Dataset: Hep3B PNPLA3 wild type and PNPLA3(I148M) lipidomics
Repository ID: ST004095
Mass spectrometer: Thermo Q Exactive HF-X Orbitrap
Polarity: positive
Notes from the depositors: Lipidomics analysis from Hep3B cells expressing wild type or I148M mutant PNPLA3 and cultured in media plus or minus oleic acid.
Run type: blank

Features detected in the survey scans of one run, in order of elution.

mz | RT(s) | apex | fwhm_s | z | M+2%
301.205 | 49 | 1.6e5 | 27 | - | -
453.369 | 51 | 1.5e5 | 5 | - | -
212.149 | 52 | 4.7e5 | 20 | - | -
327.201 | 52 | 4.7e5 | 33 | 1 | -
275.110 | 52 | 3.1e5 | 7 | - | -
240.180 | 52 | 2.5e5 | 19 | - | -
231.084 | 52 | 2.3e5 | 7 | - | -
319.136 | 52 | 2.2e5 | 7 | - | -
358.207 | 52 | 2.0e5 | 8 | - | -
402.233 | 52 | 1.6e5 | 9 | - | -
305.157 | 53 | 6.0e5 | 8 | 1 | -
349.183 | 53 | 2.2e5 | 8 | - | -
314.181 | 53 | 2.0e5 | 15 | - | -
425.287 | 53 | 1.7e5 | 15 | - | -
298.347 | 53 | 1.6e5 | 4 | - | -
231.120 | 53 | 1.6e5 | 6 | - | -
268.139 | 53 | 1.4e5 | 13 | - | -
493.017 | 54 | 6.4e5 | 9 | 1 | 19
213.110 | 54 | 1.9e5 | 8 | - | -
257.099 | 54 | 1.8e5 | 11 | - | -
459.356 | 55 | 7.2e5 | 5 | 1 | -
481.411 | 55 | 3.6e5 | 5 | - | -
233.078 | 56 | 4.9e5 | 30 | - | -
420.347 | 56 | 2.5e5 | 5 | - | -
492.363 | 56 | 1.5e5 | 14 | - | -
747.565 | 57 | 4.7e5 | 15 | - | -
251.185 | 57 | 4.7e5 | 10 | 1 | 16
629.502 | 57 | 4.1e5 | 18 | - | -
287.233 | 57 | 3.9e5 | 9 | - | -
804.604 | 57 | 3.7e5 | 17 | 1 | -
717.555 | 57 | 3.2e5 | 17 | - | -
244.191 | 57 | 3.1e5 | 11 | - | -
371.101 | 57 | 3.0e5 | 16 | - | -
371.227 | 57 | 2.8e5 | 32 | - | -
257.136 | 57 | 2.7e5 | 10 | - | -
226.180 | 57 | 2.7e5 | 12 | - | -
848.631 | 57 | 2.1e5 | 16 | - | -
470.350 | 57 | 2.0e5 | 10 | - | -
704.543 | 57 | 1.6e5 | 17 | - | -
331.208 | 57 | 1.6e5 | 10 | - | -
358.295 | 57 | 1.6e5 | 16 | - | -
528.437 | 57 | 1.5e5 | 16 | - | -
748.538 | 57 | 1.5e5 | 5 | - | -
216.129 | 57 | 1.4e5 | 13 | - | -
609.339 | 58 | 5.6e5 | 6 | 1 | -
616.462 | 58 | 2.3e5 | 8 | - | -
835.618 | 58 | 2.1e5 | 18 | - | -
761.581 | 58 | 2.0e5 | 17 | - | -
554.176 | 58 | 2.0e5 | 17 | 1 | -
485.356 | 58 | 2.0e5 | 9 | 2 | -
229.141 | 58 | 1.9e5 | 10 | - | -
878.641 | 58 | 1.9e5 | 16 | - | -
660.488 | 58 | 1.8e5 | 6 | - | -
420.332 | 58 | 1.6e5 | 19 | - | -
374.326 | 58 | 1.6e5 | 5 | - | -
704.513 | 58 | 1.4e5 | 7 | - | -
480.157 | 58 | 1.4e5 | 16 | - | -
338.341 | 58 | 1.4e5 | 19 | - | -
604.384 | 59 | 7.8e5 | 6 | 1 | -
224.185 | 59 | 2.1e5 | 12 | - | -
207.159 | 59 | 1.9e5 | 12 | - | -
572.436 | 59 | 1.8e5 | 8 | - | -
448.337 | 59 | 1.8e5 | 17 | - | -
344.316 | 59 | 1.6e5 | 9 | - | -
718.529 | 59 | 1.5e5 | 7 | - | -
820.599 | 60 | 3.6e5 | 11 | 1 | -
791.592 | 60 | 2.9e5 | 18 | 1 | -
674.504 | 60 | 2.0e5 | 8 | 1 | -
630.478 | 60 | 1.7e5 | 9 | - | -
660.516 | 60 | 1.6e5 | 14 | - | -
528.411 | 60 | 1.5e5 | 10 | - | -
384.347 | 60 | 1.4e5 | 16 | - | -
313.321 | 61 | 5.7e5 | 14 | 1 | -
232.191 | 61 | 4.4e5 | 12 | - | -
214.253 | 61 | 3.8e5 | 11 | 1 | -
777.576 | 61 | 2.4e5 | 16 | 1 | -
315.264 | 61 | 2.0e5 | 8 | - | -
864.625 | 61 | 2.0e5 | 13 | 1 | -
586.452 | 61 | 1.5e5 | 11 | - | -
270.243 | 61 | 1.4e5 | 16 | - | -
732.546 | 62 | 7.8e5 | 19 | 1 | 9
228.196 | 62 | 7.7e5 | 12 | 1 | -
689.523 | 62 | 3.7e5 | 21 | 1 | -
378.267 | 62 | 1.8e5 | 7 | - | -
463.341 | 62 | 1.5e5 | 8 | 2 | -
239.128 | 63 | 3.0e5 | 11 | - | -
246.101 | 63 | 2.5e5 | 14 | - | -
476.306 | 64 | 5.0e5 | 51 | 1 | -
332.331 | 67 | 4.4e5 | 12 | 1 | -
260.222 | 67 | 2.7e5 | 13 | - | -
332.149 | 70 | 5.5e5 | 12 | 1 | -
315.122 | 70 | 2.1e5 | 13 | - | -
353.078 | 71 | 1.7e5 | 10 | - | -
229.674 | 72 | 7.4e5 | 276 | - | -
302.305 | 74 | 4.4e5 | 20 | - | -
240.232 | 75 | 5.6e5 | 7 | 1 | -
360.180 | 85 | 7.6e5 | 12 | 1 | -
388.211 | 85 | 6.7e5 | 12 | 1 | -
343.154 | 85 | 4.5e5 | 13 | 1 | -
387.191 | 85 | 2.2e5 | 11 | 1 | -
381.109 | 85 | 2.1e5 | 11 | 1 | -
310.235 | 87 | 1.7e5 | 14 | - | -
341.266 | 88 | 2.9e5 | 14 | 1 | -
336.311 | 89 | 7.7e5 | 17 | - | -
576.411 | 90 | 1.6e5 | 24 | - | -
532.384 | 92 | 3.0e5 | 22 | 1 | -
337.314 | 92 | 1.6e5 | 15 | - | -
364.342 | 92 | 2.6e5 | 21 | 1 | -
284.331 | 94 | 3.2e5 | 9 | 1 | -
452.322 | 96 | 2.0e5 | 30 | - | -
400.306 | 99 | 5.1e5 | 16 | - | -
371.326 | 99 | 4.5e5 | 7 | 1 | -
268.263 | 99 | 1.5e5 | 8 | - | -
445.335 | 102 | 1.7e5 | 18 | - | -
488.358 | 103 | 4.8e5 | 20 | 1 | -
401.309 | 104 | 1.4e5 | 14 | - | -
444.332 | 105 | 6.0e5 | 18 | - | -
402.357 | 106 | 5.2e5 | 11 | 1 | -
356.279 | 106 | 3.8e5 | 15 | - | -
353.936 | 106 | 2.8e5 | 33 | - | -
460.294 | 106 | 1.7e5 | 11 | - | -
361.234 | 107 | 1.4e5 | 16 | 1 | -
372.347 | 108 | 2.4e5 | 15 | 1 | -
504.320 | 108 | 1.8e5 | 9 | 1 | 26
330.336 | 108 | 1.4e5 | 14 | - | -
548.346 | 108 | 2.2e5 | 9 | 1 | -
636.398 | 109 | 1.5e5 | 12 | 1 | -
448.269 | 110 | 3.2e5 | 40 | - | -
592.372 | 110 | 2.2e5 | 11 | 1 | -
316.284 | 127 | 4.7e5 | 18 | 1 | -
352.321 | 141 | 2.2e5 | 20 | - | -
223.064 | 143 | 6.7e5 | 18 | - | -
282.298 | 143 | 2.1e5 | 25 | - | -
355.070 | 143 | 1.9e5 | 14 | 1 | -
264.090 | 143 | 1.9e5 | 15 | - | -
338.109 | 143 | 1.4e5 | 19 | 1 | -
341.109 | 144 | 5.4e5 | 17 | 1 | 13
415.127 | 144 | 2.6e5 | 15 | 1 | 20
209.102 | 144 | 1.6e5 | 15 | - | -
298.082 | 144 | 1.5e5 | 15 | - | -
299.062 | 144 | 1.5e5 | 19 | - | -
508.188 | 145 | 6.8e5 | 30 | 1 | 27
445.120 | 145 | 4.0e5 | 19 | 1 | 28
507.168 | 146 | 3.9e5 | 15 | 1 | 25
399.358 | 146 | 1.9e5 | 7 | 1 | -
380.337 | 164 | 2.7e5 | 22 | 1 | -
319.284 | 168 | 1.5e5 | 19 | - | -
358.368 | 176 | 1.5e5 | 14 | - | -
430.389 | 188 | 2.7e5 | 26 | 1 | -
400.378 | 189 | 2.3e5 | 21 | - | -
344.316 | 195 | 2.7e5 | 20 | - | -
568.191 | 209 | 6.3e5 | 16 | 1 | -
562.129 | 209 | 5.7e5 | 15 | 1 | 11
585.206 | 209 | 3.8e5 | 15 | - | -
259.255 | 209 | 3.5e5 | 68 | - | -
585.182 | 209 | 1.7e5 | 14 | - | -
342.109 | 209 | 1.6e5 | 14 | - | -
283.121 | 210 | 2.7e5 | 15 | - | -
596.223 | 210 | 2.3e5 | 15 | 1 | 32
224.063 | 210 | 2.1e5 | 13 | - | -
225.060 | 210 | 1.7e5 | 13 | - | -
519.139 | 211 | 5.5e5 | 15 | 1 | 34
299.062 | 211 | 1.9e5 | 16 | - | -
214.113 | 211 | 1.5e5 | 22 | - | -
341.108 | 212 | 7.3e5 | 12 | - | -
445.120 | 212 | 7.0e5 | 15 | 1 | 24
373.080 | 212 | 5.3e5 | 14 | - | -
297.082 | 212 | 4.2e5 | 15 | - | -
538.149 | 212 | 4.0e5 | 14 | - | -
264.090 | 212 | 3.7e5 | 14 | - | -
539.147 | 212 | 3.2e5 | 12 | 1 | -
225.043 | 212 | 2.7e5 | 14 | - | -
570.190 | 212 | 2.7e5 | 14 | - | -
610.203 | 213 | 2.6e5 | 13 | 1 | 37
503.107 | 213 | 1.6e5 | 16 | - | -
219.187 | 214 | 2.0e5 | 71 | - | -
746.673 | 261 | 4.6e5 | 20 | - | -
430.364 | 277 | 3.0e5 | 24 | - | -
214.130 | 277 | 1.4e5 | 22 | - | -
226.180 | 279 | 1.9e5 | 25 | - | -
209.153 | 279 | 1.4e5 | 29 | - | -
746.672 | 282 | 5.2e5 | 21 | - | -
408.308 | 283 | 1.5e5 | 23 | - | -
345.232 | 287 | 1.4e5 | 60 | - | -
372.347 | 292 | 1.9e5 | 44 | - | -
504.337 | 293 | 1.7e5 | 83 | - | -
332.220 | 294 | 5.7e5 | 95 | - | -
233.078 | 294 | 2.3e5 | 149 | - | -
632.822 | 303 | 1.7e5 | 20 | - | -
612.168 | 304 | 2.7e5 | 14 | - | -
684.221 | 304 | 2.5e5 | 12 | 1 | 51
577.126 | 305 | 3.7e5 | 7 | - | -
264.090 | 305 | 3.5e5 | 14 | - | -
401.075 | 305 | 2.1e5 | 14 | - | -
429.088 | 306 | 6.3e5 | 13 | 1 | 25
593.158 | 306 | 6.3e5 | 12 | 1 | 37
489.146 | 306 | 6.2e5 | 9 | 1 | 24
354.285 | 306 | 5.5e5 | 113 | 1 | -
297.082 | 306 | 3.9e5 | 12 | - | -
670.243 | 306 | 3.5e5 | 12 | 1 | 53
225.043 | 306 | 3.3e5 | 13 | - | -
283.121 | 306 | 3.3e5 | 7 | - | -
613.167 | 306 | 2.7e5 | 14 | 1 | -
299.061 | 306 | 2.5e5 | 9 | - | -
214.136 | 306 | 2.3e5 | 20 | - | -
623.616 | 306 | 2.1e5 | 8 | - | -
267.090 | 306 | 1.8e5 | 11 | - | -
224.063 | 306 | 1.6e5 | 13 | - | -
373.080 | 307 | 6.5e5 | 14 | 1 | 17
611.167 | 307 | 5.1e5 | 14 | - | -
345.067 | 307 | 2.7e5 | 8 | - | -
285.100 | 307 | 2.3e5 | 7 | - | -
281.054 | 307 | 1.8e5 | 11 | - | -
578.127 | 308 | 2.1e5 | 8 | 1 | -
228.196 | 311 | 3.0e5 | 60 | - | -
244.191 | 312 | 2.0e5 | 88 | - | -
431.384 | 312 | 1.8e5 | 14 | - | -
430.364 | 313 | 3.3e5 | 12 | - | -
352.246 | 314 | 2.0e5 | 10 | - | -
413.266 | 327 | 1.8e5 | 32 | - | -
391.284 | 329 | 2.3e5 | 26 | - | -
556.172 | 334 | 6.0e5 | 13 | 1 | 41
429.210 | 335 | 1.8e5 | 12 | - | -
416.373 | 338 | 6.9e5 | 9 | 1 | -
388.342 | 338 | 5.6e5 | 9 | 1 | -
409.271 | 338 | 3.0e5 | 9 | 1 | -
434.324 | 338 | 2.0e5 | 8 | - | -
426.394 | 342 | 3.0e5 | 16 | - | -
415.353 | 353 | 2.8e5 | 8 | - | -
444.368 | 353 | 2.2e5 | 8 | - | -
763.605 | 354 | 5.6e5 | 6 | 1 | -
434.324 | 354 | 4.9e5 | 8 | 1 | -
430.389 | 354 | 3.8e5 | 9 | 1 | -
409.271 | 355 | 7.9e5 | 8 | 1 | 10
402.357 | 355 | 1.8e5 | 9 | - | -
521.118 | 366 | 2.3e5 | 9 | 1 | 31
538.144 | 368 | 5.1e5 | 8 | 1 | 38
759.672 | 368 | 3.4e5 | 25 | - | -
744.645 | 368 | 1.6e5 | 18 | - | -
685.616 | 369 | 1.9e5 | 29 | - | -
666.601 | 370 | 6.9e5 | 47 | 1 | -
760.693 | 370 | 5.1e5 | 22 | - | -
719.649 | 371 | 6.6e5 | 26 | 1 | -
721.585 | 371 | 3.3e5 | 23 | 1 | -
464.373 | 371 | 1.9e5 | 30 | 1 | -
316.284 | 371 | 1.7e5 | 20 | - | -
830.770 | 371 | 1.6e5 | 24 | - | -
430.389 | 372 | 3.3e5 | 9 | - | -
705.638 | 372 | 2.8e5 | 22 | - | -
645.629 | 372 | 2.5e5 | 17 | - | -
680.638 | 372 | 2.0e5 | 18 | - | -
744.660 | 372 | 1.7e5 | 8 | - | -
269.211 | 372 | 1.7e5 | 64 | - | -
630.478 | 372 | 1.5e5 | 8 | - | -
739.573 | 373 | 7.3e5 | 23 | 1 | -
434.324 | 373 | 5.8e5 | 7 | 1 | -
763.605 | 373 | 5.6e5 | 4 | 1 | -
259.190 | 373 | 2.4e5 | 23 | - | -
415.353 | 373 | 2.2e5 | 5 | - | -
774.708 | 374 | 3.8e5 | 21 | 1 | 22
732.661 | 374 | 2.9e5 | 50 | 1 | -
761.699 | 374 | 2.7e5 | 27 | - | -
444.368 | 374 | 2.6e5 | 7 | - | -
425.287 | 374 | 2.4e5 | 40 | - | -
659.481 | 374 | 1.8e5 | 14 | - | -
616.462 | 374 | 1.6e5 | 46 | - | -
358.295 | 374 | 1.5e5 | 33 | - | -
684.611 | 375 | 7.1e5 | 22 | - | -
743.641 | 375 | 4.3e5 | 23 | - | -
301.237 | 375 | 2.4e5 | 41 | - | -
384.326 | 375 | 2.3e5 | 24 | - | -
251.200 | 375 | 1.8e5 | 35 | - | -
343.172 | 375 | 1.6e5 | 26 | - | -
748.569 | 375 | 1.5e5 | 25 | - | -
344.316 | 375 | 1.5e5 | 18 | - | -
849.634 | 375 | 1.4e5 | 20 | - | -
513.419 | 375 | 4.4e5 | 45 | - | -
679.635 | 375 | 4.0e5 | 22 | - | -
663.639 | 375 | 4.0e5 | 21 | 1 | -
377.302 | 375 | 2.2e5 | 26 | - | -
637.468 | 375 | 1.9e5 | 14 | - | -
726.611 | 375 | 1.7e5 | 17 | - | -
739.702 | 375 | 1.7e5 | 13 | - | -
409.371 | 375 | 1.6e5 | 31 | - | -
586.452 | 375 | 1.6e5 | 15 | - | -
336.310 | 376 | 4.2e5 | 55 | - | -
350.326 | 376 | 4.2e5 | 61 | - | -
380.337 | 376 | 2.8e5 | 66 | - | -
297.242 | 376 | 2.7e5 | 65 | - | -
492.364 | 376 | 1.8e5 | 22 | - | -
341.305 | 376 | 1.7e5 | 51 | - | -
341.267 | 376 | 1.5e5 | 27 | - | -
484.411 | 376 | 1.5e5 | 28 | - | -
426.394 | 377 | 4.0e5 | 6 | - | -
716.630 | 377 | 2.4e5 | 18 | - | -
279.232 | 377 | 2.2e5 | 60 | - | -
593.442 | 377 | 1.6e5 | 16 | - | -
332.331 | 377 | 1.5e5 | 15 | - | -
585.476 | 378 | 6.3e5 | 61 | 1 | -
302.305 | 378 | 5.3e5 | 294 | - | -
601.471 | 378 | 5.2e5 | 42 | 1 | -
364.342 | 378 | 4.3e5 | 73 | - | -
360.311 | 378 | 3.3e5 | 52 | - | -
878.641 | 378 | 2.9e5 | 33 | - | -
256.263 | 378 | 2.7e5 | 82 | - | -
403.232 | 378 | 2.3e5 | 21 | - | -
448.337 | 378 | 2.2e5 | 27 | 2 | -
805.607 | 378 | 1.9e5 | 48 | - | -
335.125 | 378 | 1.7e5 | 15 | - | -
270.279 | 378 | 1.6e5 | 19 | - | -
313.236 | 378 | 1.5e5 | 24 | - | -
719.610 | 378 | 1.5e5 | 16 | - | -
727.693 | 378 | 1.5e5 | 18 | - | -
279.158 | 378 | 1.4e5 | 24 | - | -
776.573 | 379 | 5.9e5 | 34 | 1 | -
732.248 | 379 | 5.4e5 | 6 | - | -
413.266 | 379 | 3.9e5 | 31 | - | -
761.581 | 379 | 3.9e5 | 45 | - | -
820.598 | 379 | 3.5e5 | 36 | 1 | -
848.630 | 379 | 2.9e5 | 43 | - | -
681.595 | 379 | 2.6e5 | 19 | 1 | -
355.282 | 379 | 2.4e5 | 43 | - | -
615.456 | 379 | 2.2e5 | 11 | 2 | -
660.516 | 379 | 2.1e5 | 45 | - | -
443.183 | 379 | 1.6e5 | 33 | - | -
298.274 | 379 | 1.5e5 | 24 | - | -
892.657 | 379 | 1.5e5 | 24 | - | -
800.723 | 379 | 1.5e5 | 20 | - | -
673.529 | 380 | 5.7e5 | 50 | - | -
226.159 | 380 | 3.0e5 | 126 | - | -
475.462 | 380 | 1.4e5 | 18 | - | -
684.660 | 381 | 2.1e5 | 24 | - | -
509.468 | 381 | 1.9e5 | 20 | - | -
540.411 | 381 | 1.5e5 | 26 | - | -
315.253 | 382 | 7.2e5 | 49 | - | -
483.408 | 382 | 6.0e5 | 58 | - | -
689.523 | 382 | 3.8e5 | 44 | - | -
835.617 | 382 | 2.8e5 | 38 | - | -
469.393 | 382 | 2.7e5 | 46 | - | -
372.347 | 382 | 2.5e5 | 22 | - | -
470.350 | 382 | 1.8e5 | 35 | - | -
303.308 | 382 | 1.4e5 | 36 | - | -
332.279 | 383 | 5.6e5 | 48 | - | -
747.565 | 383 | 5.3e5 | 46 | - | -
322.295 | 383 | 1.9e5 | 55 | - | -
922.667 | 383 | 1.9e5 | 14 | - | -
273.185 | 383 | 1.8e5 | 29 | - | -
269.247 | 383 | 1.7e5 | 61 | - | -
485.356 | 383 | 1.7e5 | 23 | - | -
392.373 | 383 | 1.7e5 | 9 | - | -
333.300 | 383 | 1.7e5 | 30 | - | -
675.336 | 383 | 1.6e5 | 24 | - | -
519.489 | 383 | 1.5e5 | 10 | - | -
864.624 | 384 | 1.7e5 | 27 | - | -
386.326 | 384 | 1.4e5 | 52 | - | -
408.368 | 384 | 6.0e5 | 73 | - | -
420.332 | 384 | 3.7e5 | 75 | - | -
349.271 | 385 | 1.6e5 | 70 | - | -
558.448 | 386 | 1.5e5 | 24 | - | -
834.615 | 387 | 5.3e5 | 45 | - | -
718.616 | 387 | 1.7e5 | 24 | - | -
311.294 | 387 | 1.6e5 | 41 | - | -
344.316 | 388 | 1.4e5 | 54 | - | -
228.232 | 389 | 2.1e5 | 80 | - | -
455.345 | 389 | 2.0e5 | 11 | - | -
464.357 | 389 | 1.9e5 | 36 | - | -
285.242 | 389 | 1.8e5 | 28 | - | -
674.532 | 389 | 1.4e5 | 27 | - | -
760.578 | 390 | 6.9e5 | 51 | - | -
541.450 | 390 | 6.1e5 | 65 | - | -
316.256 | 391 | 1.8e5 | 34 | - | -
527.403 | 391 | 1.5e5 | 11 | - | -
463.130 | 392 | 2.0e5 | 6 | - | -
276.119 | 392 | 1.9e5 | 93 | - | -
745.231 | 392 | 1.9e5 | 4 | - | -
690.528 | 392 | 1.6e5 | 22 | - | -
716.516 | 392 | 1.6e5 | 30 | - | -
849.634 | 392 | 1.5e5 | 11 | - | -
357.049 | 392 | 1.5e5 | 8 | - | -
717.555 | 393 | 5.2e5 | 49 | 1 | -
804.603 | 393 | 4.6e5 | 49 | - | -
758.239 | 393 | 3.0e5 | 8 | - | -
759.240 | 393 | 2.7e5 | 10 | 1 | -
395.356 | 393 | 2.6e5 | 6 | - | -
616.490 | 393 | 2.6e5 | 46 | - | -
267.090 | 393 | 2.2e5 | 8 | - | -
612.163 | 393 | 2.1e5 | 14 | - | -
302.790 | 393 | 2.0e5 | 8 | - | -
712.204 | 393 | 1.8e5 | 7 | - | -
443.334 | 393 | 1.6e5 | 49 | - | -
733.248 | 394 | 7.3e5 | 11 | 1 | -
225.043 | 394 | 5.5e5 | 7 | - | -
745.262 | 394 | 5.4e5 | 6 | 1 | -
373.080 | 394 | 5.1e5 | 9 | 1 | -
696.804 | 394 | 5.1e5 | 5 | - | -
707.683 | 394 | 4.7e5 | 7 | - | -
214.149 | 394 | 4.3e5 | 10 | - | -
703.157 | 394 | 4.2e5 | 8 | - | -
520.140 | 394 | 3.5e5 | 8 | - | -
708.696 | 394 | 3.4e5 | 5 | 1 | -
